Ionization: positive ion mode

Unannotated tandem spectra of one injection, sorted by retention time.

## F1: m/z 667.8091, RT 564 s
{"mz": [81.0709, 99.0827, 108.0871, 115.0748, 117.0905, 130.0976, 157.1215, 166.1263, 175.1323, 233.1768, 389.2552, 425.3132, 505.3285, 563.3666, 648.1035, 664.1236, 664.7773, 665.4675],
 "ab": [345, 375, 834, 614, 754, 370, 644, 400, 349, 599, 355, 360, 340, 360, 479, 999, 375, 419]}

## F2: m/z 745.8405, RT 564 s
{"mz": [99.0771, 108.0847, 117.0924, 137.1066, 157.1215, 175.1267, 215.1452, 233.1770, 267.1802, 291.2202, 489.3198, 561.3636, 679.4745, 741.8356, 742.5271, 743.8563, 744.1916, 745.8336],
 "ab": [73, 42, 93, 49, 92, 70, 58, 40, 46, 45, 48, 49, 50, 60, 57, 52, 109, 999]}

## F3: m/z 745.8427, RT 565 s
{"mz": [99.0803, 101.0789, 117.0903, 157.1254, 195.1533, 233.1717, 505.3314, 621.4247, 697.1350, 737.5235, 738.4859, 741.8322, 742.1574, 742.5070, 743.5019, 743.8148, 743.8435, 745.8369],
 "ab": [45, 76, 108, 44, 50, 45, 63, 48, 45, 44, 53, 52, 65, 96, 50, 62, 62, 999]}

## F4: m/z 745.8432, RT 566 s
{"mz": [99.0799, 101.0970, 103.0768, 108.0885, 117.0911, 166.1299, 175.1332, 176.1341, 233.1710, 535.3423, 563.3727, 677.4464, 707.2472, 742.5141, 743.1888, 743.8561, 744.1732, 745.8367],
 "ab": [23, 23, 26, 32, 70, 46, 59, 35, 34, 25, 24, 31, 32, 24, 25, 37, 54, 999]}

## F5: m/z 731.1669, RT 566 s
{"mz": [87.0411, 115.0745, 117.0912, 175.1357, 186.1258, 215.1453, 277.1797, 389.2459, 433.2734, 563.3796, 679.4614, 711.4760, 711.8164, 727.1593, 727.4890, 727.8242, 728.4977, 731.1622],
 "ab": [75, 66, 189, 89, 61, 69, 63, 83, 67, 71, 67, 79, 65, 177, 99, 111, 67, 999]}

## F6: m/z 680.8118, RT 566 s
{"mz": [81.0311, 87.0448, 99.0793, 108.0851, 115.0764, 117.0912, 157.1230, 166.1266, 175.1329, 195.1490, 215.1392, 233.1748, 447.2835, 665.4536, 675.4747, 677.4542, 678.1312, 678.6885],
 "ab": [359, 515, 741, 543, 338, 748, 470, 407, 825, 487, 400, 626, 397, 372, 324, 999, 345, 393]}

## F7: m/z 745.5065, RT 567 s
{"mz": [117.0911, 157.1247, 175.1355, 224.1733, 273.1899, 505.3253, 535.3380, 563.3599, 565.3594, 649.4194, 691.7913, 697.1284, 741.5120, 741.8294, 742.1588, 743.4976, 743.8463, 745.5042],
 "ab": [62, 36, 43, 39, 30, 34, 30, 30, 34, 34, 31, 31, 75, 34, 31, 42, 44, 999]}

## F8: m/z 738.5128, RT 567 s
{"mz": [99.0819, 117.0894, 175.1291, 227.8133, 233.1742, 475.3077, 526.8436, 681.4599, 682.1271, 682.4638, 682.7964, 683.4658, 735.4930, 735.8223, 736.1497, 736.5001, 736.8397, 736.9830],
 "ab": [156, 199, 153, 155, 266, 119, 131, 119, 841, 999, 695, 155, 289, 311, 122, 217, 126, 155]}

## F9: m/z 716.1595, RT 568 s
{"mz": [81.0332, 117.0900, 175.1310, 317.2181, 389.2452, 433.2749, 506.3273, 563.3748, 662.7821, 711.8145, 712.1423, 712.4831, 712.8176, 712.9887, 713.1597, 713.5008, 713.8419, 716.1521],
 "ab": [123, 276, 162, 77, 95, 130, 82, 153, 102, 94, 325, 999, 230, 94, 139, 118, 104, 934]}

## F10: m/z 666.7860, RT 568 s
{"mz": [87.0447, 101.0793, 108.0864, 115.0734, 117.0908, 166.1288, 175.1348, 185.1188, 215.1508, 233.1736, 273.1896, 447.2915, 505.3342, 662.7789, 663.1160, 663.4532, 663.7814, 666.7798],
 "ab": [191, 138, 139, 149, 269, 160, 150, 126, 238, 205, 141, 186, 135, 125, 356, 423, 137, 999]}

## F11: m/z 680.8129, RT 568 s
{"mz": [99.0815, 108.0858, 115.0742, 117.0910, 137.1073, 166.1269, 175.1339, 186.1257, 215.1490, 233.1765, 267.1758, 331.2062, 389.2530, 447.2853, 505.3351, 677.4628, 678.1209, 678.4525],
 "ab": [541, 582, 776, 999, 491, 429, 528, 458, 731, 941, 421, 611, 446, 446, 405, 595, 475, 429]}

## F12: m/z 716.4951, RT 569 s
{"mz": [99.0788, 115.0759, 175.1322, 233.1767, 331.2043, 409.2625, 447.2935, 658.4440, 662.7861, 697.1461, 697.8067, 712.1375, 712.4822, 712.8191, 714.1585, 714.8301, 714.9797, 716.4852],
 "ab": [58, 68, 108, 58, 76, 58, 106, 55, 60, 55, 63, 64, 102, 107, 58, 116, 58, 999]}

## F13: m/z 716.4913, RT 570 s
{"mz": [99.0791, 108.0869, 117.0896, 137.1066, 166.1291, 175.1351, 186.1202, 215.1598, 233.1721, 244.1651, 313.2159, 389.2489, 505.3306, 712.4860, 712.8229, 713.1579, 714.4998, 716.4861],
 "ab": [39, 67, 136, 73, 102, 83, 58, 45, 62, 47, 37, 79, 40, 43, 70, 45, 39, 999]}

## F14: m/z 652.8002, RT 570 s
{"mz": [81.0314, 108.0854, 115.0777, 117.0904, 137.1070, 157.1190, 175.1334, 186.1221, 215.1497, 233.1765, 389.2526, 398.2714, 445.2760, 619.3993, 621.4195, 649.1132, 649.4456, 649.7850],
 "ab": [151, 480, 244, 302, 268, 174, 353, 295, 283, 159, 219, 134, 138, 136, 198, 999, 512, 172]}

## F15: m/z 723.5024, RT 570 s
{"mz": [81.0311, 99.0797, 117.0906, 157.1202, 161.1118, 175.1323, 208.1386, 233.1720, 482.3091, 547.3551, 667.1262, 667.4579, 667.7896, 668.1143, 697.1308, 720.8053, 721.1521, 721.4793],
 "ab": [481, 876, 785, 721, 502, 753, 460, 497, 518, 460, 481, 945, 919, 646, 566, 556, 999, 828]}

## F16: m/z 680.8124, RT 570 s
{"mz": [87.0451, 99.0790, 108.0855, 115.0758, 117.0911, 175.1293, 248.1614, 286.8563, 301.1948, 380.2486, 389.2482, 491.3171, 496.8323, 621.4205, 677.4566, 677.7994, 678.1226, 680.8091],
 "ab": [447, 639, 414, 414, 999, 673, 347, 360, 355, 351, 368, 368, 355, 385, 519, 485, 318, 351]}

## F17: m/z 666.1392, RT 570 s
{"mz": [99.0797, 108.0856, 115.0739, 117.0903, 137.1062, 166.1252, 175.1308, 215.1441, 233.1784, 244.1680, 389.2478, 447.2949, 505.3319, 563.3710, 621.4238, 662.7816, 663.1155, 663.4529],
 "ab": [452, 999, 289, 373, 379, 439, 525, 370, 256, 220, 260, 381, 375, 331, 245, 507, 624, 761]}

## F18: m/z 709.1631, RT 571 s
{"mz": [87.0455, 108.0858, 115.0750, 117.0904, 159.1367, 186.1236, 291.2135, 389.2472, 438.2878, 447.2904, 489.3246, 679.4708, 705.9946, 706.1385, 706.4684, 706.8079, 707.1380, 707.4705],
 "ab": [283, 332, 244, 582, 231, 362, 295, 250, 362, 335, 311, 347, 235, 624, 999, 917, 222, 244]}

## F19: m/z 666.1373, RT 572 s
{"mz": [81.0318, 99.0794, 101.0946, 108.0867, 117.0913, 137.1040, 157.1207, 175.1324, 215.1485, 233.1754, 267.1816, 273.1862, 505.3351, 563.3773, 662.7766, 663.1136, 663.4423, 663.7893],
 "ab": [736, 814, 452, 452, 999, 847, 526, 666, 469, 489, 613, 514, 489, 654, 637, 933, 428, 465]}

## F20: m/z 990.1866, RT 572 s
{"mz": [108.0866, 118.0947, 173.0475, 262.1953, 389.2553, 505.3322, 563.3785, 621.4374, 795.5396, 796.5517, 822.1067, 853.5748, 986.6884, 987.2014, 987.7123, 988.2156, 988.6813, 990.1869],
 "ab": [15, 16, 15, 14, 14, 17, 14, 16, 14, 14, 15, 15, 24, 32, 61, 29, 155, 999]}

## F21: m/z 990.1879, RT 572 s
{"mz": [90.9760, 175.1309, 233.1729, 331.2255, 494.8853, 503.3175, 505.3522, 666.4293, 680.4637, 738.4991, 938.3143, 986.6688, 987.2104, 987.6611, 987.7216, 987.9632, 988.6722, 990.1879],
 "ab": [15, 23, 15, 13, 14, 12, 18, 12, 14, 12, 13, 13, 36, 24, 40, 17, 217, 999]}

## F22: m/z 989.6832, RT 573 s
{"mz": [101.0973, 137.1063, 380.7685, 471.2874, 505.3333, 679.4552, 687.3358, 713.0643, 735.4692, 737.4999, 764.1727, 851.5605, 853.5837, 854.5832, 881.6208, 987.2018, 987.6904, 989.6851],
 "ab": [10, 11, 11, 11, 14, 11, 9, 10, 10, 33, 10, 11, 11, 10, 11, 33, 40, 999]}

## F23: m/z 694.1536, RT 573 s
{"mz": [115.0767, 117.0901, 159.1368, 166.1266, 175.1366, 233.1769, 267.1748, 273.1770, 380.2592, 438.7885, 467.8095, 505.3398, 621.4244, 678.4459, 691.4654, 691.7960, 692.1239, 692.4623],
 "ab": [252, 437, 278, 249, 214, 220, 281, 294, 220, 211, 364, 239, 211, 201, 469, 999, 980, 801]}

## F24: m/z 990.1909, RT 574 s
{"mz": [115.0782, 117.0889, 233.1829, 332.2150, 349.2588, 363.0974, 505.3442, 619.4036, 621.4127, 650.4725, 679.4570, 760.5375, 911.6375, 987.1982, 987.7108, 988.1689, 988.6811, 990.1893],
 "ab": [12, 11, 11, 13, 11, 12, 14, 14, 15, 11, 14, 12, 22, 43, 55, 19, 104, 999]}

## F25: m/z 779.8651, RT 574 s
{"mz": [87.0461, 108.0849, 115.0789, 117.0927, 166.1290, 505.3318, 667.4474, 721.4700, 725.4936, 726.1639, 730.8240, 731.1635, 760.8586, 775.8588, 776.1921, 777.8742, 778.2079, 779.8596],
 "ab": [111, 92, 86, 136, 116, 95, 87, 84, 154, 106, 152, 165, 84, 130, 144, 138, 192, 999]}

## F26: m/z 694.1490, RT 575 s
{"mz": [99.0796, 115.0741, 117.0893, 118.0934, 137.1082, 157.1204, 175.1304, 186.1238, 233.1770, 267.1797, 408.2582, 447.2941, 496.3311, 667.7952, 691.4629, 691.7917, 692.1279, 692.4655],
 "ab": [521, 415, 584, 214, 212, 440, 469, 354, 291, 308, 381, 260, 291, 251, 999, 861, 335, 488]}

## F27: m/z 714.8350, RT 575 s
{"mz": [108.0856, 117.0879, 137.1064, 157.1164, 195.1462, 233.1714, 279.1957, 563.3754, 629.0535, 667.7770, 679.4646, 711.1260, 711.4835, 711.8149, 712.1530, 712.4830, 713.0097, 714.8321],
 "ab": [515, 834, 330, 469, 438, 484, 314, 345, 324, 340, 386, 808, 999, 788, 741, 469, 566, 458]}

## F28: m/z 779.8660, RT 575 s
{"mz": [87.0474, 157.1202, 157.1339, 233.1749, 667.7831, 701.8174, 716.1529, 717.1556, 726.1468, 730.8238, 767.5049, 775.5301, 775.8565, 776.1849, 776.5610, 777.8749, 778.1997, 779.8602],
 "ab": [69, 54, 64, 54, 74, 85, 90, 59, 54, 50, 58, 62, 71, 65, 83, 52, 85, 999]}

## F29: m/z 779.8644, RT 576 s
{"mz": [87.0498, 103.0870, 117.0895, 235.1589, 291.2178, 497.3353, 667.4624, 685.4390, 725.4888, 725.8259, 731.4878, 775.8633, 776.0276, 776.1873, 777.5506, 777.8776, 778.2047, 779.8608],
 "ab": [50, 36, 50, 51, 39, 41, 50, 43, 49, 38, 41, 51, 37, 67, 45, 43, 95, 999]}

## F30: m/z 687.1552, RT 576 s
{"mz": [101.0974, 115.0764, 117.0918, 137.1033, 157.1154, 175.1317, 195.8022, 196.1390, 215.1462, 233.1734, 564.3751, 667.4534, 667.7867, 668.1285, 683.4685, 683.7955, 684.1241, 685.4498],
 "ab": [300, 297, 412, 429, 303, 524, 257, 267, 287, 419, 293, 412, 992, 257, 999, 290, 290, 429]}

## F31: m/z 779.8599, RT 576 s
{"mz": [108.0874, 117.0913, 133.0886, 166.1299, 175.1305, 233.1706, 291.2216, 721.1577, 721.4678, 725.8273, 731.1548, 731.4977, 775.8567, 776.5193, 777.8683, 778.1541, 778.2117, 779.8622],
 "ab": [57, 57, 44, 34, 33, 69, 34, 44, 35, 45, 49, 33, 52, 36, 44, 38, 76, 999]}

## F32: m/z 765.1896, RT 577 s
{"mz": [108.0878, 133.0854, 137.1057, 157.1231, 195.1519, 282.1796, 489.3121, 668.1393, 686.9452, 709.4630, 716.5018, 745.8326, 760.4169, 761.5079, 762.7072, 763.0367, 763.5377, 765.1865],
 "ab": [91, 61, 59, 63, 48, 45, 49, 52, 65, 45, 51, 46, 50, 94, 55, 51, 49, 999]}

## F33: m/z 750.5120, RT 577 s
{"mz": [117.0865, 166.1284, 233.1767, 244.1654, 505.3528, 621.4305, 667.4526, 716.1612, 716.8286, 730.8270, 746.1852, 746.5085, 746.8417, 747.0647, 747.1719, 747.5156, 748.8380, 750.5080],
 "ab": [107, 100, 147, 90, 71, 77, 66, 70, 74, 107, 75, 208, 339, 61, 230, 115, 63, 999]}

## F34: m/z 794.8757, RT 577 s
{"mz": [101.0964, 117.0938, 175.1322, 215.1428, 313.1927, 321.2094, 389.2490, 553.3694, 789.2444, 791.0678, 791.5685, 792.2276, 792.3392, 792.5473, 792.8726, 793.1896, 793.2640, 794.8737],
 "ab": [54, 74, 68, 66, 83, 94, 74, 60, 56, 66, 89, 62, 67, 206, 102, 64, 54, 999]}

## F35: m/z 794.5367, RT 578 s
{"mz": [115.0738, 175.1327, 186.1234, 410.2789, 570.3748, 716.4893, 734.8279, 735.4914, 735.8362, 790.5377, 790.5690, 791.5815, 792.0601, 792.0983, 792.4162, 792.5460, 792.8812, 794.5345],
 "ab": [31, 67, 33, 32, 45, 41, 34, 55, 44, 46, 36, 55, 33, 37, 38, 85, 68, 999]}

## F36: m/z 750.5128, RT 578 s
{"mz": [99.0808, 117.0912, 175.1344, 301.1898, 363.9023, 691.7992, 701.4810, 701.8108, 730.8279, 731.1794, 737.5136, 746.5007, 746.8353, 747.0181, 747.1818, 747.5171, 747.8276, 750.5122],
 "ab": [79, 171, 94, 89, 63, 61, 111, 86, 98, 96, 73, 116, 141, 76, 84, 62, 118, 999]}

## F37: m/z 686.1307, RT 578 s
{"mz": [99.0825, 117.0891, 137.1065, 157.1248, 166.1274, 175.1314, 215.1472, 233.1744, 389.2526, 447.2906, 505.3369, 563.3674, 682.1253, 682.4656, 682.7973, 683.1388, 683.4642, 686.1285],
 "ab": [97, 109, 156, 101, 74, 81, 101, 95, 77, 65, 60, 61, 81, 999, 563, 286, 248, 518]}

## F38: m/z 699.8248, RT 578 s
{"mz": [87.0446, 99.0794, 101.0960, 108.0889, 117.0874, 157.1217, 175.1380, 301.2024, 447.2942, 491.3163, 505.3362, 621.4193, 678.4793, 679.4606, 696.1361, 696.7134, 697.1342, 697.4780],
 "ab": [473, 361, 285, 290, 392, 312, 535, 357, 999, 348, 312, 352, 303, 620, 428, 379, 602, 660]}

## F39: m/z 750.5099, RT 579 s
{"mz": [117.0899, 137.1062, 166.1314, 175.1314, 389.2535, 447.2846, 482.3121, 667.7878, 701.4709, 738.5007, 745.8332, 746.5161, 746.8414, 747.1715, 747.5284, 748.5208, 748.8480, 750.5072],
 "ab": [88, 44, 39, 58, 38, 55, 32, 49, 51, 35, 49, 77, 71, 37, 66, 74, 63, 999]}

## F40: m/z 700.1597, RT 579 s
{"mz": [87.0452, 99.0801, 115.0744, 157.1202, 175.1306, 206.1426, 291.2145, 331.2201, 433.2782, 447.2877, 563.3736, 663.4963, 679.4709, 696.7941, 697.1378, 697.4783, 697.8123, 698.0038],
 "ab": [252, 522, 332, 565, 390, 224, 295, 215, 218, 286, 252, 215, 264, 224, 529, 999, 280, 320]}

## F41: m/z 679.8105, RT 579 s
{"mz": [81.0298, 87.0447, 99.0814, 117.0906, 175.1313, 233.1748, 306.2032, 379.2397, 438.2805, 448.2980, 466.2940, 525.8511, 563.3781, 676.7859, 677.1172, 677.4464, 677.7864, 678.1203],
 "ab": [378, 342, 454, 577, 378, 442, 362, 422, 478, 350, 322, 446, 378, 772, 832, 999, 310, 514]}

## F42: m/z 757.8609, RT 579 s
{"mz": [115.0715, 133.0849, 157.1215, 350.2306, 381.2336, 388.2479, 555.3585, 700.8061, 701.4744, 701.8096, 702.1425, 702.4718, 754.0242, 754.8423, 755.0286, 755.1711, 755.5085, 755.8284],
 "ab": [179, 163, 151, 211, 197, 209, 163, 158, 635, 999, 765, 289, 142, 231, 154, 312, 222, 247]}

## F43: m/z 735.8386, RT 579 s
{"mz": [117.0918, 175.1343, 186.1272, 489.8282, 553.8740, 569.3724, 633.4205, 682.4738, 682.8059, 689.4455, 701.4719, 716.8139, 731.8320, 732.1670, 732.5106, 733.1556, 733.5202, 735.8315],
 "ab": [182, 95, 107, 95, 107, 147, 99, 147, 95, 107, 103, 238, 483, 555, 129, 129, 192, 999]}

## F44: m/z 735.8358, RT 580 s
{"mz": [99.0800, 117.0884, 291.2187, 313.1967, 569.3815, 682.4866, 686.4699, 686.8009, 716.1576, 716.4850, 716.8060, 723.4836, 731.8328, 732.1624, 732.4891, 733.5024, 734.0445, 735.8372],
 "ab": [86, 95, 104, 77, 90, 102, 93, 76, 73, 161, 82, 86, 281, 230, 153, 162, 89, 999]}

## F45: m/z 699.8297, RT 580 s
{"mz": [87.0447, 108.0852, 117.0905, 157.1215, 175.1324, 186.1185, 244.1644, 431.2798, 447.3008, 505.3376, 518.3469, 563.3832, 621.4175, 696.4782, 697.1470, 697.4691, 697.9877, 699.8289],
 "ab": [552, 402, 783, 437, 467, 452, 522, 537, 397, 482, 381, 557, 437, 592, 673, 999, 522, 381]}

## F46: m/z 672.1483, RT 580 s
{"mz": [108.0827, 115.0750, 117.0905, 137.1023, 157.1245, 175.1342, 233.1748, 247.8312, 291.2205, 505.3334, 563.3754, 667.7892, 668.1177, 668.4572, 668.7885, 669.1212, 669.4681, 670.4518],
 "ab": [96, 83, 53, 52, 84, 131, 79, 74, 63, 45, 62, 121, 195, 999, 433, 70, 102, 55]}

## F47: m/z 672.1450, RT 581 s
{"mz": [83.0846, 87.0448, 99.0811, 108.0838, 115.0751, 117.0929, 175.1344, 195.1504, 233.1744, 389.2522, 496.3326, 505.3350, 668.1227, 668.4609, 668.7927, 669.1267, 669.4693, 670.2010],
 "ab": [61, 66, 115, 65, 96, 111, 128, 58, 87, 103, 59, 98, 384, 999, 495, 127, 78, 188]}

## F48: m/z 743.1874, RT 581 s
{"mz": [99.0825, 117.0947, 139.0726, 247.8289, 258.1667, 281.8503, 447.2958, 563.3829, 686.4664, 686.8051, 687.1395, 687.4625, 687.7953, 740.1601, 740.4945, 740.8315, 741.1768, 741.5078],
 "ab": [403, 607, 386, 381, 353, 397, 392, 359, 497, 894, 430, 800, 585, 999, 795, 949, 414, 679]}

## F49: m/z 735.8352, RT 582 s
{"mz": [99.0798, 101.0940, 115.0748, 117.0883, 175.1322, 233.1774, 302.2072, 563.3846, 716.1430, 716.4813, 717.1619, 731.8350, 732.1722, 732.5135, 733.4941, 733.8446, 734.1831, 735.8326],
 "ab": [38, 54, 99, 95, 70, 44, 37, 56, 41, 54, 41, 141, 93, 102, 40, 47, 36, 999]}

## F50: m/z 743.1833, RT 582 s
{"mz": [157.1215, 296.8629, 349.9052, 395.2558, 417.2602, 553.3561, 686.8017, 687.1401, 687.4625, 687.8109, 710.4708, 737.5052, 739.7476, 740.1594, 740.4880, 740.8323, 741.4437, 741.4827],
 "ab": [305, 249, 216, 312, 209, 206, 455, 999, 362, 359, 239, 209, 239, 339, 309, 378, 259, 305]}

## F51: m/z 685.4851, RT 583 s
{"mz": [99.0804, 108.0850, 115.0745, 117.0900, 137.1051, 175.1329, 186.1243, 215.1449, 233.1746, 344.9025, 467.8072, 505.3347, 679.4556, 682.1295, 682.1978, 682.4623, 682.7888, 683.1366],
 "ab": [325, 536, 401, 728, 286, 447, 395, 284, 541, 242, 310, 261, 248, 778, 307, 999, 365, 255]}

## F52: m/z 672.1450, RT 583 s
{"mz": [81.0305, 87.0463, 108.0859, 117.0887, 137.1059, 166.1254, 175.1334, 186.1245, 215.1496, 273.1871, 447.2863, 668.1246, 668.4570, 668.7841, 669.1214, 669.9673, 670.2085, 670.4695],
 "ab": [170, 191, 396, 347, 158, 331, 296, 189, 338, 200, 268, 477, 999, 601, 191, 238, 256, 212]}

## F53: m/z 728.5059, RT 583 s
{"mz": [99.0804, 117.0883, 157.1186, 229.1553, 302.2022, 359.2466, 488.3227, 489.3154, 496.3301, 505.3392, 563.3811, 702.1533, 724.8152, 725.4832, 725.8116, 726.1623, 726.4869, 728.4983],
 "ab": [306, 594, 274, 266, 230, 274, 239, 378, 248, 239, 301, 324, 274, 999, 518, 671, 792, 329]}

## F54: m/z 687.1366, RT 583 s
{"mz": [81.0302, 99.0792, 117.0922, 175.1333, 206.1402, 215.1464, 233.1747, 247.8308, 267.1727, 291.2174, 305.8738, 447.2979, 621.4239, 679.4592, 685.1432, 685.4645, 685.5588, 687.1365],
 "ab": [18, 24, 31, 25, 18, 27, 27, 19, 16, 16, 21, 20, 21, 23, 18, 28, 22, 999]}

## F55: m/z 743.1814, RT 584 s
{"mz": [108.0816, 157.1237, 233.1756, 267.1757, 402.2602, 686.4619, 686.8007, 687.1351, 687.4670, 687.8084, 688.1584, 701.8187, 709.4769, 740.1732, 740.4995, 740.8369, 741.1509, 741.5146],
 "ab": [118, 170, 115, 121, 131, 200, 999, 768, 389, 178, 126, 158, 118, 126, 283, 278, 153, 208]}

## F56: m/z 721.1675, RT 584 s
{"mz": [99.0787, 101.0936, 273.1907, 563.3767, 667.7838, 668.1101, 701.4814, 701.8141, 701.8655, 716.8185, 717.1539, 717.4880, 717.8248, 717.9908, 718.4933, 719.3995, 719.5062, 721.1596],
 "ab": [237, 159, 127, 154, 364, 210, 332, 383, 132, 159, 557, 547, 584, 139, 193, 142, 339, 999]}

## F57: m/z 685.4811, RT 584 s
{"mz": [108.0871, 117.0909, 157.1207, 175.1316, 186.1208, 195.1507, 233.1749, 302.2052, 306.2049, 325.2134, 438.2824, 447.2852, 505.3386, 679.4570, 680.4701, 682.4694, 682.8085, 683.1290],
 "ab": [347, 559, 248, 221, 218, 274, 215, 553, 259, 242, 248, 248, 248, 274, 405, 999, 352, 221]}

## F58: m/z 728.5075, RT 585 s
{"mz": [115.0758, 117.0895, 206.1341, 215.1436, 233.1725, 281.8502, 402.2514, 424.2753, 438.2960, 467.8126, 511.8457, 702.1481, 724.8356, 725.5037, 725.8148, 726.1483, 726.4957, 726.8261],
 "ab": [358, 271, 214, 390, 249, 211, 281, 249, 278, 214, 207, 198, 207, 587, 999, 575, 338, 345]}

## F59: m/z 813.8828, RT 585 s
{"mz": [99.0799, 117.0885, 137.1085, 458.2967, 525.3535, 554.3707, 554.8867, 568.3553, 716.4950, 718.7682, 765.1792, 809.5404, 809.8915, 810.2145, 810.5571, 811.8856, 812.2227, 813.8810],
 "ab": [61, 72, 50, 54, 108, 66, 57, 54, 57, 52, 89, 80, 151, 57, 64, 81, 100, 999]}

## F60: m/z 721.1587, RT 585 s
{"mz": [117.0937, 137.1134, 195.1474, 233.1709, 371.2434, 447.2962, 563.3791, 679.4664, 701.4754, 702.1414, 717.1577, 717.4813, 717.8294, 718.1566, 718.4852, 719.4122, 719.5046, 721.1586],
 "ab": [137, 59, 86, 146, 93, 76, 83, 63, 88, 96, 156, 257, 94, 65, 116, 75, 132, 999]}

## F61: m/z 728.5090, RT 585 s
{"mz": [101.0945, 108.0895, 244.1681, 259.1710, 267.1769, 331.2071, 380.2514, 389.2584, 409.7628, 419.2661, 489.3173, 511.8468, 540.3666, 725.4864, 725.8218, 726.0270, 726.1526, 726.5024],
 "ab": [435, 287, 292, 400, 341, 376, 272, 346, 450, 292, 366, 470, 381, 752, 811, 371, 999, 583]}

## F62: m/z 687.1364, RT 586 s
{"mz": [108.0875, 117.0908, 157.1212, 175.1325, 186.1244, 215.1440, 233.1774, 247.8285, 409.2669, 438.2903, 447.2896, 496.3220, 525.3543, 621.4136, 679.4663, 685.1464, 685.4785, 687.1356],
 "ab": [17, 14, 13, 18, 11, 17, 12, 17, 15, 10, 14, 14, 11, 13, 22, 22, 26, 999]}

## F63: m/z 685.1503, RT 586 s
{"mz": [99.0795, 101.0959, 117.0900, 186.1216, 215.1452, 244.1650, 247.8320, 389.2539, 438.2887, 447.2979, 505.3336, 525.3423, 563.3757, 621.4150, 681.9651, 682.4648, 682.8005, 683.1277],
 "ab": [486, 431, 610, 474, 389, 389, 634, 739, 517, 583, 439, 431, 400, 435, 463, 999, 412, 478]}

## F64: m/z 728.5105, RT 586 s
{"mz": [117.0904, 157.1243, 175.1327, 233.1679, 244.1651, 248.1656, 380.2441, 431.2779, 438.7920, 447.3000, 453.2975, 467.3143, 505.3339, 725.4907, 725.8195, 726.1608, 726.4977, 726.8176],
 "ab": [363, 261, 286, 194, 267, 206, 307, 227, 194, 218, 200, 203, 320, 495, 999, 209, 440, 230]}

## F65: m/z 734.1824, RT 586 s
{"mz": [99.0774, 108.0831, 157.1222, 166.1282, 173.0773, 175.1312, 247.8277, 267.1712, 405.2577, 525.3503, 679.4545, 686.8000, 730.4824, 730.8215, 731.1659, 731.5005, 731.8361, 734.1773],
 "ab": [195, 149, 195, 171, 217, 225, 190, 209, 217, 182, 198, 225, 451, 999, 538, 779, 554, 364]}

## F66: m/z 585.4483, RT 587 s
{"mz": [123.0440, 178.0874, 188.9998, 190.8960, 270.1371, 351.2218, 365.1181, 389.2397, 442.2632, 457.3250, 512.1946, 519.3469, 558.9955, 559.4691, 583.3107, 583.3888, 583.8989, 585.4490],
 "ab": [50, 47, 47, 50, 47, 57, 55, 80, 52, 54, 47, 49, 45, 66, 49, 82, 50, 999]}

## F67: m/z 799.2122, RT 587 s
{"mz": [99.0806, 115.0741, 117.0892, 233.1736, 437.2833, 569.8733, 737.5068, 750.1706, 750.8316, 754.5103, 779.8434, 795.2011, 796.5383, 796.8802, 797.2096, 797.4755, 797.5497, 799.2054],
 "ab": [73, 69, 78, 69, 78, 67, 81, 140, 78, 122, 69, 166, 105, 76, 99, 87, 217, 999]}

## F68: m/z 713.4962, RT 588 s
{"mz": [117.0912, 175.1328, 233.1730, 247.1570, 248.1613, 291.2159, 437.2758, 438.7836, 489.8209, 687.1484, 709.7415, 709.9828, 710.2294, 710.4836, 710.8111, 711.1439, 711.4750, 711.8123],
 "ab": [474, 253, 406, 247, 275, 326, 253, 253, 275, 539, 329, 485, 349, 329, 988, 670, 999, 710]}

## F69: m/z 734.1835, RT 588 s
{"mz": [99.0789, 101.0968, 108.0873, 117.0915, 175.1342, 214.1383, 233.1794, 247.8301, 424.2871, 729.1736, 730.4926, 730.8227, 731.1572, 731.4938, 731.8369, 732.0365, 732.5079, 734.1807],
 "ab": [183, 248, 171, 240, 263, 180, 360, 388, 217, 157, 331, 999, 868, 582, 234, 185, 228, 622]}

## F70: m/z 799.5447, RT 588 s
{"mz": [117.0898, 176.1384, 206.1414, 422.9468, 429.2948, 498.3364, 593.3994, 686.8249, 687.1679, 745.1607, 750.5239, 795.5262, 796.5383, 796.5897, 797.0504, 797.5476, 797.8813, 799.5392],
 "ab": [224, 108, 158, 110, 97, 91, 119, 91, 91, 177, 91, 125, 121, 99, 101, 160, 188, 999]}

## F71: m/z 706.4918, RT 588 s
{"mz": [115.0754, 117.0928, 166.1270, 175.1299, 247.8289, 505.3344, 563.3795, 679.4632, 686.8085, 687.1471, 687.4704, 687.8140, 702.1534, 702.4846, 702.8126, 703.1438, 703.4958, 704.8063],
 "ab": [240, 262, 218, 313, 229, 305, 222, 345, 625, 727, 396, 229, 353, 643, 999, 749, 305, 378]}

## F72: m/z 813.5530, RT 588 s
{"mz": [115.0749, 117.0907, 206.1399, 215.0923, 273.1756, 307.1532, 349.9026, 496.3347, 503.3132, 542.3527, 547.3673, 735.4963, 786.0611, 809.2075, 809.5359, 811.6119, 811.8977, 813.5476],
 "ab": [112, 66, 90, 59, 66, 56, 58, 66, 52, 56, 56, 65, 52, 119, 103, 84, 55, 999]}

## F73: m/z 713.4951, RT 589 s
{"mz": [117.0904, 175.1310, 233.1767, 247.8260, 305.8713, 402.2578, 438.2896, 460.3002, 505.3412, 547.3716, 687.1289, 687.4666, 709.9815, 710.4946, 710.8049, 711.1385, 711.4819, 711.8097],
 "ab": [596, 336, 327, 246, 237, 223, 366, 221, 249, 258, 400, 375, 354, 246, 642, 999, 612, 269]}

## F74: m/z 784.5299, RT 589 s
{"mz": [101.0942, 117.0912, 554.3792, 555.3807, 604.4130, 641.4329, 687.1323, 731.1657, 735.5026, 735.8347, 780.1890, 780.5359, 780.8594, 781.1951, 781.5199, 781.7263, 782.5198, 784.5296],
 "ab": [102, 64, 61, 51, 58, 60, 55, 85, 53, 55, 69, 186, 60, 109, 86, 58, 137, 999]}
